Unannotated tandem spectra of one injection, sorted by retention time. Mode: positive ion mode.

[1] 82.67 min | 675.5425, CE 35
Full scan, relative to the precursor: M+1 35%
331.2229/202
332.4119/144
347.2235/200
379.3698/185
414.8785/620
431.1764/421
433.3294/265
434.1982/126
447.0728/399
466.9346/172
492.6949/219
509.6532/191
515.4683/10000
523.1269/202
526.5048/202
535.6893/454
559.4413/511
580.0151/128
589.2346/152
596.4664/134
604.5543/383
616.2285/477
617.2918/151
619.9675/168
631.6561/749
640.4184/307
657.6151/1606
658.3848/2228

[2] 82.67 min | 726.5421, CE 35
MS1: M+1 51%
285.1201/114
337.3101/2491
339.3657/373
362.9360/620
364.2509/1398
365.3512/1407
381.3775/101
388.3575/867
390.3278/10000
427.3371/236
437.5001/119
455.2012/110
463.3336/148
469.3139/104
481.3746/110
549.4149/631
585.6136/871
623.1985/119
641.4828/167
673.4940/122
707.6148/286
708.6917/1692
709.4343/2159

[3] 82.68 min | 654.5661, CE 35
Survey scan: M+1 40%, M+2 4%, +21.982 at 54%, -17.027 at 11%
210.8292/589
355.3406/10000
356.3211/7847
367.2406/1174
381.4001/1255
382.3661/1714
384.4034/960
400.3166/404
409.4635/5859
410.4162/2854
481.4336/255
521.3322/406
522.7765/182
534.9461/688
540.5138/558
549.5143/5522
550.5432/9141
575.1308/408
584.5703/358
599.3640/374
612.8553/591
613.5618/221
619.7514/392
621.5152/322
628.2499/1552
632.9984/259
637.3124/3376
638.4031/4539

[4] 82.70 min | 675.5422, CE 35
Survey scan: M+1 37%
289.3289/486
341.7339/171
420.1335/390
421.8436/132
441.3179/158
450.9699/891
488.8958/117
515.4171/10000
535.7065/589
548.4606/387
559.0807/372
564.2360/548
570.8984/204
588.8336/158
614.4767/473
643.6030/1434
657.4183/1105
658.5538/3259
659.7183/350
664.4896/151
667.5108/546
669.3707/376

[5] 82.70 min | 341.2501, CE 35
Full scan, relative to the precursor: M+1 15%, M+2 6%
108.9929/118
135.0644/172
146.9087/151
160.9313/143
245.0455/110
247.2169/449
285.0839/158
299.3743/170
305.2374/131
323.2484/10000

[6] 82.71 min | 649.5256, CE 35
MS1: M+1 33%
184.0602/10000
315.3768/942
385.8240/845
431.7015/572
445.4313/457
457.7838/2034
461.2373/532
485.5428/457
496.7851/2751
507.6050/671
508.2720/520
521.4667/681
537.1624/1588
569.5616/862
581.5999/636
589.4265/3892
591.5894/437
594.1628/829
605.6817/1198
608.1931/620
609.6797/724
614.3997/386
631.4464/9849
632.3575/2485

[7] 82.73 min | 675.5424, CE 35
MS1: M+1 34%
321.2394/743
335.9184/312
338.0966/2942
353.4007/123
364.1901/861
400.2858/866
401.4639/401
431.2942/508
437.8114/550
471.5629/279
490.4697/677
524.3840/244
534.8918/502
586.3914/480
587.5754/422
589.7961/357
594.1423/214
616.9429/345
629.8599/1339
631.8807/303
657.4111/10000
658.1032/3264

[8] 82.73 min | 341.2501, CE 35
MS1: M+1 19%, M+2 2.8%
109.0594/141
121.1003/195
134.9161/159
146.9757/280
148.9102/137
161.0724/118
163.1792/143
191.0441/105
211.0233/152
217.1632/216
231.1433/196
245.1820/181
247.2610/484
295.1054/104
299.2708/171
305.1702/211
323.3703/10000

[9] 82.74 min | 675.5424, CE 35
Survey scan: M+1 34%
309.2261/1451
394.7594/539
447.2437/559
482.8651/805
495.2588/1105
502.4575/1344
505.1925/1137
515.5098/10000
535.8554/2297
559.4506/1030
561.3680/923
590.0100/2856
598.4174/524
599.3066/457
609.6246/1761
657.7968/1835

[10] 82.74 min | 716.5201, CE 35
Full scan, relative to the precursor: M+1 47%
291.9961/101
311.3731/298
373.7896/252
459.6603/147
505.0869/128
519.5600/321
533.3863/197
573.6835/159
574.5787/1816
575.6320/10000
622.3553/145
625.0129/160
657.7410/177
680.9113/260
698.1559/393
699.4346/219
707.3668/196

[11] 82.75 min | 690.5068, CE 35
259.1451/360
270.8209/192
340.9786/494
353.3285/680
398.9229/649
408.2078/130
536.3883/317
549.5547/10000
559.2075/183
597.3997/526
601.3796/164
603.1766/535
649.1645/530

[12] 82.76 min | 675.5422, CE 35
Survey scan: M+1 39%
368.9358/2008
407.4501/433
433.4251/887
435.3628/675
459.7515/2106
503.8842/460
630.9944/2661
632.2224/825
645.5350/377
652.5535/1160
657.4175/10000

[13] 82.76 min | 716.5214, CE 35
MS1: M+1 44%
255.8337/166
286.9144/121
386.2155/137
467.9888/124
574.4433/2271
575.5886/10000
657.0175/123
666.5002/137
699.2859/357

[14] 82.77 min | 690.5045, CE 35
309.1482/143
313.2945/152
543.9574/172
548.4144/451
549.5913/10000
559.4501/139
618.8998/164
630.6565/119
655.3520/111
660.0560/135
671.5247/255
672.4423/509
673.4235/952

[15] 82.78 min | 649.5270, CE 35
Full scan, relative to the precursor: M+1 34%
184.0946/10000
291.3116/888
311.9811/953
331.0823/316
335.1415/333
336.3172/1395
350.3266/237
432.2119/795
469.5085/610
475.6589/397
483.1202/591
484.9594/1417
520.7932/662
527.1762/1470
529.0583/559
559.6854/264
561.2297/266
576.9722/238
595.9855/624
601.0436/501
603.0735/1469
604.6326/1202
612.9907/978
614.1073/1028
621.3858/768
626.5971/1036
631.5460/8691

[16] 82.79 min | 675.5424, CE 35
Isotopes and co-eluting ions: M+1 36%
336.3867/1110
339.4149/1654
340.2310/1437
343.3720/1246
372.8636/282
559.5250/1069
586.3915/644
587.2712/394
598.7219/223
641.9198/664
657.5505/10000

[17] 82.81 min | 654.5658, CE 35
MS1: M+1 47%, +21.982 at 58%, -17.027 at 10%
311.0182/149
355.3577/10000
381.3484/1740
383.2850/1317
409.3326/5132
521.7114/404
549.5670/9590
589.4443/117
636.0858/302
636.8588/608
637.5757/1379

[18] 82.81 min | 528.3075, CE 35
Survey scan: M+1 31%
277.1541/121
311.3516/182
313.1981/687
315.3539/140
318.2542/330
331.3836/326
356.3652/264
385.3178/195
387.3550/3289
404.6836/104
443.1830/130
467.2501/637
492.7890/248
510.2361/10000
511.2148/668
519.2983/373

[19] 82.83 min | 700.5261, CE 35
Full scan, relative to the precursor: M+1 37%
213.2314/193
245.2916/102
337.3697/3564
364.3991/10000
366.9904/164
377.1547/319
399.4019/183
626.7186/117
682.4473/285
683.3458/745

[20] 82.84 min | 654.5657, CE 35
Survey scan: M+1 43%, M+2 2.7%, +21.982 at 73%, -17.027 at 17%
211.1803/516
239.0667/117
338.0933/144
355.3809/9487
381.3945/1373
383.3865/1515
409.3828/5718
437.3389/131
521.6245/373
531.9868/149
549.5177/10000
566.3101/149
619.3112/133
635.5980/173
636.4133/347
637.4498/1630

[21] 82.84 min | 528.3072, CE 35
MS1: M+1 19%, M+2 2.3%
154.8923/174
257.2324/325
385.2101/115
387.2689/4929
412.6509/110
430.3390/104
440.5211/193
445.0143/101
467.3254/330
471.3694/143
479.4966/289
485.2957/304
486.6970/374
492.2089/451
493.2598/247
510.2385/10000
511.3232/320
518.9372/200

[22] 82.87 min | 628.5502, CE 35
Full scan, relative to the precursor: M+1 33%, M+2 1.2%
327.2396/973
355.4120/7935
383.3387/4795
411.2606/291
475.2596/311
523.5743/10000
546.8636/126
581.7137/388
593.4832/206
610.4981/338

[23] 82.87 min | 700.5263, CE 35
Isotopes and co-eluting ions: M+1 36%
266.2490/616
337.3014/1997
364.2920/10000
364.9317/127
523.5319/182
671.0095/181
682.7650/695

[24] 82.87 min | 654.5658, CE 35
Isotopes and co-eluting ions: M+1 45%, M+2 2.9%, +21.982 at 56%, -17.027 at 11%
277.3106/135
293.2193/205
317.2738/103
355.3039/9175
358.0806/186
371.2117/127
381.3504/1450
383.3798/1514
409.4745/4209
412.4216/185
477.2338/184
490.6590/133
513.6133/110
521.4014/492
549.5799/10000
567.9997/537
607.9918/209
636.5198/679
637.5720/2042

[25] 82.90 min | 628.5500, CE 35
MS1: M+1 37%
327.1820/176
355.3837/6353
372.9750/480
383.3440/4304
411.4337/498
523.4600/10000
528.3897/112
575.2005/213
600.5737/123
601.3522/126
610.7878/224
611.6913/191

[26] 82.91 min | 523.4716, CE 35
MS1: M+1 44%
209.0168/6948
219.2075/5513
338.7427/10000
387.9449/7295
467.4632/6064
493.2043/3906
505.6616/3831
506.3453/5864
514.0360/4343

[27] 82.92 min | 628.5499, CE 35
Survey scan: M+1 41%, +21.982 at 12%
210.8806/108
327.3416/257
355.3077/7324
383.4258/5127
414.4762/102
475.3990/161
523.5164/10000
607.0086/159
611.0778/489

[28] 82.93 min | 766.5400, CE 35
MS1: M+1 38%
216.0885/179
249.2421/114
285.3252/211
341.3354/193
446.5400/103
484.1725/109
495.3453/154
625.6204/10000
634.0567/150
711.5611/176
728.3997/142
729.9931/142
748.4675/310

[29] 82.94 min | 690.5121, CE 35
293.1841/101
317.0767/146
371.2292/124
505.0876/102
548.8179/786
549.4977/10000
559.4487/236
573.6830/219
601.6384/139
655.2479/164
672.8161/463
673.6573/209

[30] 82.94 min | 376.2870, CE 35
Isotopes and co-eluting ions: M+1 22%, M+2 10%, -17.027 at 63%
112.8833/276
117.9543/591
163.2009/704
166.9880/223
176.1397/472
199.1181/641
215.1261/876
221.1176/365
233.2565/261
238.1817/293
259.0613/602
262.9305/419
282.9160/747
284.9886/270
309.3841/1088
313.1322/269
321.2785/864
326.8854/2991
341.3475/10000
342.0854/223
347.8866/555
353.0907/1616
355.3084/977
357.2457/1406
358.3804/3003
359.1704/2069
364.7457/671
366.7571/239

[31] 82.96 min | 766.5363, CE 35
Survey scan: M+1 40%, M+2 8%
313.3550/136
625.5972/10000
688.6341/138
722.4443/133
723.5300/153
748.2914/335

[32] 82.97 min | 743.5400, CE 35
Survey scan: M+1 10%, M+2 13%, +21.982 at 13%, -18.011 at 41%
221.1794/185
349.2925/139
408.3480/357
437.3284/142
465.3929/183
479.4447/264
596.6871/117
600.7974/155
601.5666/1566
602.5899/10000
655.4391/102
663.6422/126
705.5114/125
725.7203/176

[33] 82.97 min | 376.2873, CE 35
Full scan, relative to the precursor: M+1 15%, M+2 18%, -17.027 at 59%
117.8741/714
136.0664/943
182.0915/766
193.1090/606
197.0819/1627
214.9284/1489
225.1607/1517
262.1401/701
265.0725/892
285.3326/591
289.2126/871
292.3461/1736
298.6942/1527
313.3114/1545
321.3911/3020
326.7488/2275
329.1951/861
330.3963/1825
335.0601/1877
339.3793/586
341.4010/5825
342.0405/864
345.2690/1241
353.3615/2825
354.3658/2429
358.3829/4436
359.2830/1243
364.6985/10000

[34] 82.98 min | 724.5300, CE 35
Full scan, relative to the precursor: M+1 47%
290.0800/145
337.2474/109
361.2111/1663
364.3895/10000
388.4304/197
390.1826/237
390.8023/443
447.7787/133
473.3765/170
524.8282/149
554.3709/134
583.8472/134
598.7729/193
608.2110/350
626.4218/120
680.5206/430
702.3429/257
705.1367/276
706.3491/1476
707.3232/127
709.8900/117

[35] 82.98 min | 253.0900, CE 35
81.0959/654
92.9763/549
112.9624/335
124.9862/770
127.0707/1465
128.9302/1021
140.8859/389
151.0606/10000
163.1958/470
175.0182/919
197.0983/371
217.1293/7495
225.1837/2063
235.1136/8091
238.0086/1283
239.0388/537

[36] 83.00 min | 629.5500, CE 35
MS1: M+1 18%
241.3025/273
327.3489/1530
328.2418/880
347.2287/236
349.1035/202
355.2855/8062
356.2892/5156
383.3248/4927
384.3895/3301
398.4808/276
411.3915/230
476.4268/175
507.7396/571
523.4442/10000
524.5184/9785
529.7143/171
552.6907/136
554.5207/107
604.2264/181
611.6103/564
612.4577/418
617.9579/255

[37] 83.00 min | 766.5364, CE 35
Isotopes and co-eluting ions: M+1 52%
308.9703/274
602.9899/345
625.3707/10000

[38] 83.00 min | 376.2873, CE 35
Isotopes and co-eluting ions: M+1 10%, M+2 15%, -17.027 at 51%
183.0296/287
185.0019/755
198.8913/724
207.1413/487
212.9769/244
214.1274/1014
238.9831/948
243.2934/484
246.1151/249
246.8861/574
252.8992/307
263.0874/605
281.1113/558
285.0610/552
327.1229/5293
340.1030/977
341.3059/10000
342.2702/498
353.3424/1143
355.1974/2634
357.4073/2107
358.4415/6006
359.1221/6206
363.2298/919
364.2854/5288
366.8262/537
371.9433/214

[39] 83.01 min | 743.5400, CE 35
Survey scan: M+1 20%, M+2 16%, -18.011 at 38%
222.7707/145
285.0972/207
340.2590/277
511.1917/133
577.6314/403
584.6830/211
596.0815/137
600.5765/177
601.5387/443
602.5471/10000
697.8524/503
725.6904/593

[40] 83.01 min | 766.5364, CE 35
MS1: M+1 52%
339.3743/240
342.3510/162
469.0188/210
522.4620/105
625.2332/299
627.0469/1962
627.6823/10000
667.4055/180
712.0319/201
714.0942/248
736.2065/105
749.6818/574
750.6475/479
751.7648/184

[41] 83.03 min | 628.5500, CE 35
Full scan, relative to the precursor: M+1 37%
210.9111/1063
320.8264/746
327.3725/964
328.3150/554
355.3182/5254
356.3617/4714
377.8658/565
439.3191/269
441.4215/301
496.8168/167
523.5775/5713
524.5500/10000
567.2803/338
589.9142/1193
612.4140/579

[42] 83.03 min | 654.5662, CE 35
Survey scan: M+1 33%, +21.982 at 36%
331.2480/193
354.2553/253
355.3602/4336
356.3686/4641
381.3821/891
383.3523/1704
384.3962/1896
409.4529/3955
410.4285/2539
428.3785/650
440.3583/149
466.8205/165
483.4979/101
502.3617/149
509.7386/137
522.6024/385
540.8309/365
549.6171/3394
550.5878/10000
565.1162/364
567.9280/511
575.0815/366
582.3734/184
593.3467/130
596.5931/216
637.4301/2433
638.5712/1984
641.7014/108

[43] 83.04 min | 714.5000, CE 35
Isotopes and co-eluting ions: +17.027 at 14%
350.4194/732
351.2990/118
364.4151/125
573.5771/10000
580.0296/100
654.6239/111
668.2991/124
678.5507/203
686.1706/162

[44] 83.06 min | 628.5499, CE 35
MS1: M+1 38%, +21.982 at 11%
235.0109/280
325.7743/382
327.3411/797
343.3341/142
349.2955/229
355.2993/8760
356.3885/5693
366.0596/211
367.3095/210
371.2029/332
383.2900/3616
384.3622/3621
401.4756/314
412.1700/732
454.5321/254
475.4252/742
523.6641/5498
524.6049/10000
534.3809/400
559.5140/138
566.5956/260
570.4483/264
579.7446/446
581.4022/200
590.1650/178
603.3157/389
604.3193/609
611.5985/332

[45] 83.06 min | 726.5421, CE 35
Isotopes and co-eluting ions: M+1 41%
337.3152/1370
353.4175/224
361.1243/103
363.2781/169
364.3298/1345
366.3821/257
369.3866/129
388.2961/556
390.3786/10000
455.0880/100
506.9993/135
549.4872/544
584.2976/102
585.3552/1262
655.9476/247
682.2444/121
698.5203/106
707.4656/180
708.1918/1169
708.7919/1742
709.4593/416

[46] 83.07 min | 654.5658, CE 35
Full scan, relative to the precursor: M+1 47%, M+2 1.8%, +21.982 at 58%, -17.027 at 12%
281.0771/226
301.3235/231
334.0535/285
338.9528/421
355.4102/9253
356.3405/4802
381.3072/1643
382.4462/1011
383.4396/718
384.2437/723
409.4071/2012
410.4370/4216
425.0204/354
445.3314/200
481.5361/519
494.0939/198
521.3785/369
522.8950/407
549.4947/2078
550.5261/10000
575.4054/264
582.2330/197
593.2112/311
602.4755/199
619.1301/533
620.5454/275
637.6054/1228
638.6306/1794

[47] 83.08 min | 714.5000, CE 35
252.2297/197
350.2992/1130
351.3862/818
360.6514/276
364.2654/154
377.2643/132
429.3267/145
507.2853/231
573.5286/10000
574.2076/211
577.7838/119
626.3502/240
627.1922/256
640.9352/405
654.4158/339
669.8864/282
695.7022/651
705.4106/247

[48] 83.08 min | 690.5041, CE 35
454.2849/141
520.6415/129
543.7141/143
549.4450/10000
559.1130/136
645.8387/301
672.3563/137
673.1673/164

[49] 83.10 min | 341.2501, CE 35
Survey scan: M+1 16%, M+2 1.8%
147.0821/131
160.9176/217
163.1761/144
175.1157/155
245.1396/123
247.2965/407
305.2559/260
323.2788/10000

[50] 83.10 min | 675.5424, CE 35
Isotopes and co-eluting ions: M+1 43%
334.3682/2532
364.4245/2568
535.4908/5361
584.2795/1909
598.2983/6353
604.6329/392
626.9120/2656
630.0623/828
653.3348/1748
657.2124/1670
658.3280/10000
659.0048/1804

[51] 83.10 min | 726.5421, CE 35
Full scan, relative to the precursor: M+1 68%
337.3014/1197
362.0588/349
363.2717/291
364.3540/1479
365.2645/499
366.3991/200
388.4419/664
390.3657/10000
549.4489/705
585.3442/1261
664.6268/140
679.5472/147
682.2397/110
683.2573/169
690.4492/122
707.6137/351
708.4783/884
709.1544/465

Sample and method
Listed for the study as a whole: food metagenome, blank sample
Acquired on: LTQ-FT (Thermo Fisher Scientific)
This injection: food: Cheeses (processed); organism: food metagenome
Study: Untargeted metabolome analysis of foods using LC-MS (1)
